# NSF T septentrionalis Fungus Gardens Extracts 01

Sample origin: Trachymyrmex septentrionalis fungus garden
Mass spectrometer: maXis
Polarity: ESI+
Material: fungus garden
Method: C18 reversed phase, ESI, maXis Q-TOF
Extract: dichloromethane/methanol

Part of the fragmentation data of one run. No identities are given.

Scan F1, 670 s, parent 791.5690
307.125  876, 422.216  1133, 455.378  931, 477.355  986, 478.365  977, 491.359  1410, 531.351  866, 552.359  949, 575.510  1825, 615.455  1521, 631.484  894, 664.371  922, 702.506  1825, 703.499  1005, 733.595  9999, 734.596  4755, 735.600  995, 787.596  940, 788.516  1428, 788.606  3457, 789.601  2433, 791.575  4350

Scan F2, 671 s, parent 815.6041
209.084  701, 209.116  790, 239.237  790, 259.146  716, 332.231  635, 492.372  893, 495.405  701, 497.381  679, 519.372  635, 559.358  1638, 640.498  989, 696.514  716, 759.610  1277, 769.571  709, 779.526  1151, 811.560  826, 811.608  1158, 811.661  812, 812.609  996, 813.655  1601, 813.771  671, 815.600  9999

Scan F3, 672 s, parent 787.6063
184.074  783, 195.000  1223, 253.143  1068, 264.076  718, 299.309  641, 357.254  608, 369.213  977, 393.312  602, 528.348  874, 531.357  1327, 703.486  932, 727.532  1100, 733.592  2583, 734.603  589, 755.564  745, 783.569  815, 783.691  647, 784.596  1088, 785.526  1462, 785.564  1378, 786.055  718, 787.602  9999

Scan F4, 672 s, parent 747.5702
195.001  2646, 225.117  1910, 231.141  1165, 274.225  969, 311.292  820, 325.285  773, 417.268  978, 433.306  1025, 467.236  1211, 474.382  1874, 491.334  867, 494.345  783, 519.368  1053, 524.477  932, 578.551  783, 669.953  941, 733.538  1631, 734.589  3784, 743.614  1566, 744.581  1006, 745.537  2851, 747.568  9999

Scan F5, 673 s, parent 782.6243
171.116  2234, 184.075  8349, 195.002  3479, 238.085  2600, 256.082  2783, 340.225  3405, 350.192  2435, 368.210  5532, 465.362  2252, 467.369  2325, 480.334  9999, 509.382  3462, 511.355  3059, 573.492  2583, 617.539  2087, 639.539  3388, 721.473  2766, 750.575  2417, 779.473  4577, 779.606  2619, 780.492  4357, 780.583  2069

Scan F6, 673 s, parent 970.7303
227.131  970, 331.114  1220, 341.182  1064, 381.230  1042, 408.169  1366, 419.217  2440, 420.234  1001, 577.550  897, 687.469  1032, 747.577  1064, 759.606  1105, 846.632  897, 863.723  897, 889.678  939, 890.688  1439, 911.680  1084, 929.704  928, 935.703  980, 967.718  5410, 968.707  2481, 968.811  897, 970.729  9999

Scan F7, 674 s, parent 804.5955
253.106  1067, 255.123  1050, 309.279  751, 423.205  651, 433.308  645, 477.353  581, 497.393  897, 549.370  939, 601.369  598, 657.452  803, 692.468  1261, 717.526  639, 733.601  1120, 734.613  1783, 743.464  1103, 743.591  903, 767.460  604, 800.605  622, 801.605  3408, 802.561  721, 802.613  2217, 804.593  9999

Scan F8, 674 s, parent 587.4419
164.172  1373, 200.980  342, 224.203  450, 283.269  267, 325.266  319, 353.022  459, 407.947  323, 417.451  258, 556.537  244, 582.572  122, 584.616  220, 584.643  319, 587.442  9999

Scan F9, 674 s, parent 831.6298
255.115  666, 265.250  521, 271.152  590, 379.733  641, 383.317  553, 527.404  559, 549.381  810, 575.386  1036, 582.368  540, 616.432  597, 705.492  691, 706.503  1557, 741.565  691, 743.533  666, 761.622  754, 773.597  634, 775.605  1168, 828.632  1244, 829.622  2048, 829.778  1520, 830.049  584, 831.629  9999

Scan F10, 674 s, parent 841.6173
239.084  930, 241.105  655, 291.155  833, 371.239  663, 443.282  639, 462.163  874, 504.159  760, 506.361  793, 507.427  688, 517.386  1634, 542.411  663, 549.371  696, 550.493  947, 574.534  663, 577.524  1561, 580.370  728, 753.501  768, 759.601  882, 776.511  874, 805.572  979, 808.700  639, 841.619  9999

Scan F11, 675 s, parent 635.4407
211.090  330, 229.113  413, 243.135  836, 243.166  364, 286.255  344, 311.297  354, 325.334  477, 333.272  487, 353.256  266, 430.288  354, 469.340  384, 574.507  295, 579.387  723, 605.403  492, 620.419  792, 621.415  315, 622.422  354, 631.540  344, 632.107  354, 633.526  782, 633.613  266, 635.443  9999

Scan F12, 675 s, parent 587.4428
230.162  273, 255.230  716, 413.220  793, 422.090  418, 529.374  461, 545.424  819, 550.474  845, 585.490  529, 585.516  785, 585.566  939, 585.612  392, 587.444  9999

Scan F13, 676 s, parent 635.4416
230.020  502, 243.133  1557, 338.160  476, 389.247  560, 417.296  463, 491.505  386, 530.392  405, 546.381  386, 576.498  534, 578.374  367, 579.433  367, 592.382  431, 609.759  618, 620.415  637, 621.422  734, 622.442  438, 632.549  412, 632.607  386, 633.444  438, 633.515  663, 633.576  894, 635.444  9999

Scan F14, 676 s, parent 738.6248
189.168  1120, 239.236  2534, 265.252  2030, 313.271  2192, 314.275  2590, 340.288  1174, 377.326  1104, 439.351  4121, 440.345  2192, 455.375  2629, 465.358  9999, 466.370  1765, 467.377  1391, 481.388  2761, 577.518  9359, 578.526  3942, 579.538  1252, 660.442  1252, 702.591  1345, 703.586  1127, 736.488  1244, 736.570  1019

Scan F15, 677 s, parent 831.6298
245.199  382, 255.126  452, 279.122  1170, 321.002  398, 481.328  398, 547.382  382, 549.376  745, 573.366  784, 575.499  370, 577.519  663, 661.474  382, 717.493  394, 759.617  1108, 760.615  932, 769.618  659, 773.603  799, 774.589  979, 775.580  417, 802.622  515, 828.607  585, 829.619  5995, 831.630  9999

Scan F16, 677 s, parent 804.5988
238.151  887, 239.143  989, 296.068  610, 317.210  732, 349.714  704, 551.393  712, 577.517  894, 648.476  610, 657.447  610, 659.526  637, 717.535  1084, 718.518  1030, 733.612  657, 734.622  637, 743.580  2995, 744.576  3720, 745.557  1104, 800.623  833, 801.610  2276, 802.580  2588, 802.635  1769, 804.601  9999

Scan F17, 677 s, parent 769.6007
236.149  1832, 474.378  9999, 475.384  2610, 487.335  3652, 494.353  1449, 496.367  1996, 497.380  1533, 512.355  2575, 549.486  1930, 577.518  1479, 579.544  1004, 680.506  2362, 681.512  1089, 685.498  1431, 732.570  1467, 734.593  6625, 735.598  3884, 750.588  8051, 751.597  2173, 766.583  1667, 767.587  1649, 769.594  9008

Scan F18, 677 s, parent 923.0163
208.142  779, 244.932  694, 247.208  651, 257.189  706, 261.128  1229, 281.246  719, 291.199  992, 313.274  858, 353.273  743, 355.081  798, 371.111  779, 492.417  658, 627.467  968, 629.469  1017, 657.970  1419, 677.957  645, 685.477  749, 789.990  785, 918.717  743, 919.687  822, 920.666  1071, 923.010  9999

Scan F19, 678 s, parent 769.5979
236.146  1165, 456.366  1699, 474.380  3842, 475.379  2063, 487.340  1916, 494.357  1483, 495.365  847, 496.359  948, 512.365  878, 575.503  928, 600.491  857, 625.518  1593, 685.497  867, 732.577  1609, 733.583  1084, 734.594  4765, 735.584  1623, 750.578  4638, 751.586  2208, 766.607  943, 767.599  1225, 769.593  9999

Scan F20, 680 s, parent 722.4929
383.144  115, 439.201  620, 495.264  6659, 496.272  1900, 497.269  262, 551.328  9999, 552.331  3457, 553.336  749, 554.347  141, 607.390  8202, 608.395  3425, 609.394  721, 610.399  163, 625.522  123, 663.451  2374, 664.458  1158, 665.461  307, 685.433  6000, 686.427  258

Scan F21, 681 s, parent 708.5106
282.052  420, 330.285  401, 387.271  411, 429.317  496, 453.212  392, 495.265  6508, 496.268  1411, 551.325  8173, 552.326  3130, 553.331  925, 607.390  9999, 608.400  3130, 609.407  1119, 647.448  954, 661.281  401, 663.450  1539, 664.455  1063, 669.453  415, 687.451  826, 690.624  411, 705.468  486, 706.551  595

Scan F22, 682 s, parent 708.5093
300.060  635, 424.304  654, 439.204  2700, 470.340  591, 495.264  7890, 496.265  2614, 497.271  1126, 551.325  9267, 552.329  6762, 553.325  1362, 607.392  9999, 608.388  4499, 609.396  616, 610.385  915, 663.452  4834, 664.459  2302, 686.426  983, 687.436  2252, 688.440  703, 705.827  703, 706.134  635, 706.552  1083

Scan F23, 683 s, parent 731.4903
217.159  1263, 359.167  1385, 430.269  1236, 471.337  1522, 474.374  1806, 475.339  2038, 551.327  2336, 591.534  5029, 592.532  1631, 607.392  2486, 608.397  1658, 663.455  1522, 673.617  1413, 685.429  1345, 686.437  9999, 687.439  7636, 687.495  2405, 688.431  1671, 701.585  5205, 702.583  2160, 720.371  1263, 729.542  1222

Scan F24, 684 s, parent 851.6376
172.079  319, 189.107  543, 211.140  286, 223.062  615, 249.108  886, 255.110  479, 265.050  368, 355.063  407, 519.365  766, 569.383  1034, 572.392  359, 578.416  295, 578.520  473, 579.368  347, 604.534  377, 706.515  356, 706.533  383, 731.592  301, 785.618  787, 808.002  784, 849.622  627, 851.633  9999

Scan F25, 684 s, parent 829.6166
195.104  380, 225.037  384, 240.103  665, 253.118  413, 255.111  377, 283.164  476, 339.315  377, 355.073  757, 359.026  517, 373.079  543, 528.371  458, 547.372  613, 552.338  735, 573.364  417, 603.528  631, 741.557  406, 769.577  532, 774.593  380, 825.596  635, 826.619  1114, 827.625  2174, 829.616  9999

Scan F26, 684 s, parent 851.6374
222.085  378, 226.108  406, 249.109  2070, 305.128  392, 519.373  630, 545.390  476, 553.414  399, 569.384  1686, 570.384  869, 577.513  799, 578.504  442, 579.358  438, 579.428  823, 603.533  687, 604.526  582, 785.609  606, 786.630  420, 808.002  694, 808.997  652, 848.688  449, 849.616  536, 851.635  9999

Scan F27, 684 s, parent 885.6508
291.195  383, 311.293  612, 311.340  383, 380.205  374, 396.214  443, 497.271  383, 577.527  488, 580.529  443, 590.474  374, 603.557  434, 613.483  361, 681.438  383, 705.568  365, 717.486  383, 825.603  735, 829.620  890, 881.648  976, 881.692  917, 882.606  525, 882.678  2081, 883.700  3720, 885.651  9999

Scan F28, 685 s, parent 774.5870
195.004  2192, 355.075  2834, 359.027  1993, 460.947  1970, 495.271  1495, 496.354  1616, 498.375  1959, 534.969  6644, 535.976  2503, 536.966  2536, 545.372  1948, 549.019  1882, 549.491  2037, 571.466  1683, 579.409  1529, 623.041  1549, 645.545  2358, 685.507  2990, 686.500  1627, 687.515  9347, 688.521  2458, 774.589  9999

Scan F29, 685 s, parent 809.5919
235.110  901, 252.121  1222, 256.149  1174, 297.286  973, 319.224  1044, 338.193  925, 495.391  1032, 529.355  1423, 530.346  878, 531.363  1269, 554.339  937, 577.521  961, 591.104  1008, 643.545  1020, 645.543  3049, 685.451  1708, 751.522  1103, 758.482  1091, 805.619  1660, 806.604  890, 807.611  2313, 809.596  9999

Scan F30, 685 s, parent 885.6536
227.199  294, 293.141  264, 339.106  253, 447.284  346, 587.459  258, 627.456  304, 631.448  292, 643.397  253, 773.523  294, 787.670  298, 796.599  307, 829.600  538, 830.613  310, 830.664  325, 849.627  487, 881.459  255, 881.668  724, 881.712  709, 882.683  1860, 883.600  258, 883.695  3618, 885.652  9999
